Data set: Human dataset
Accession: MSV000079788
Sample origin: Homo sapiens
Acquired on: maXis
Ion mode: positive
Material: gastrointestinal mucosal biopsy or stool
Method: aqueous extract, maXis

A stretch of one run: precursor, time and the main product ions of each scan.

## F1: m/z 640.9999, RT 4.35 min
602.0200/999
641.0002/205
582.0100/153
513.0784/130
604.0356/127
540.0086/123
548.6848/120
308.9876/111
325.6739/111
534.4526/109
603.0220/108
399.9167/100
637.9454/100
185.9503/99
200.1868/99
331.9641/95
455.9893/95
545.1615/95
215.1380/92
252.9338/92
556.3099/92
632.5331/92

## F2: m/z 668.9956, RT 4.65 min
622.0271/999
540.0074/244
623.0284/241
602.0146/105
624.0234/85
335.9903/84
352.9359/84
320.9181/81
608.5980/81
529.1242/80
212.9136/79
523.9725/78
496.0111/76
130.0612/74
294.1790/74
477.9871/74
580.2341/70
270.9432/69
298.9669/69
387.8033/69
511.3668/69
335.0971/68

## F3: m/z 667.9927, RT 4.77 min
622.0270/999
623.0279/354
393.9752/129
539.9997/107
289.0200/105
469.8033/102
552.0370/102
504.4907/101
96.0833/100
540.9827/100
558.0104/100
330.8662/98
624.0399/98
417.9130/97
546.3331/97
386.9649/95
487.0321/90
665.8046/90
136.0782/88
228.9444/87
264.9490/87
416.4212/85

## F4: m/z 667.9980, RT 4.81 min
622.0249/999
623.0342/231
540.0017/159
623.1132/141
413.9677/129
514.5084/115
204.1086/107
353.9498/107
502.9185/104
212.1041/103
337.2134/103
139.8723/101
278.9754/101
553.9465/101
297.0018/97
239.0387/95
523.9363/95
422.1550/93
600.0021/93
165.0210/92
462.8967/92
543.8564/92

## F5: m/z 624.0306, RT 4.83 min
622.0283/999
540.0065/135
477.9887/52
558.0154/36
475.9947/28
393.9696/27
624.0286/26
455.9872/24
415.9717/22
541.0068/22

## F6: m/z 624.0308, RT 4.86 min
622.0286/999
540.0047/106
477.9883/53
558.0134/44
393.9694/29
475.9932/28
624.0308/25
415.9732/22
455.9861/21

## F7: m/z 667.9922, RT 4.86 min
622.0254/999
623.0213/152
602.0040/117
483.7787/110
558.0223/99
462.0195/97
536.0135/92
222.0112/91
581.4525/91
256.9377/88
483.1617/88
267.9443/87
276.0315/84
601.2021/84
612.4534/84
245.1267/80
516.0942/80
340.1289/79
486.6765/79
539.9928/79
540.0295/79
568.0977/77

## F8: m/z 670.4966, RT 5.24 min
622.0226/999
623.0474/214
602.0077/180
467.3223/158
413.9803/156
348.3820/137
261.0278/132
624.0238/128
350.8306/126
437.4998/121
474.4004/121
235.8495/119
526.0298/119
331.2250/111
363.1375/111
552.8047/110
373.7380/108
385.3930/108
415.9547/108
158.9447/106
571.1993/106
153.0414/104

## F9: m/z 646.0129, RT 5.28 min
644.0102/999
539.2672/149
605.5435/147
345.8976/143
490.0986/135
515.1183/133
435.2007/131
453.0164/131
127.0063/127
477.1700/125
308.2015/121
266.1232/112
565.2411/108
120.0813/106
129.1007/106
162.0561/106
295.1867/104
394.8783/104
503.1599/102
606.9548/102
136.0714/100
398.8311/100

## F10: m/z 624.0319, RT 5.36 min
622.0287/999
540.0045/126
477.9872/52
558.0134/37
393.9694/28
475.9914/27
624.0330/26
455.9863/21

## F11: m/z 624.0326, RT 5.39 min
622.0281/999
540.0035/104
477.9897/48
393.9709/37
558.0156/36
624.0298/34
455.9870/23
475.9933/21

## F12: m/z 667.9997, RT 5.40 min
622.0270/999
623.0311/256
540.0038/103
624.0286/69
267.1306/56
280.9070/53
533.9011/52
294.1587/51
523.2902/51
227.0452/51
603.0290/51
640.9706/51
408.9623/50
172.1137/48
327.1628/48
476.0031/48
331.2178/47
335.8410/46
455.9846/45
477.9956/45
358.9215/44
497.2179/44
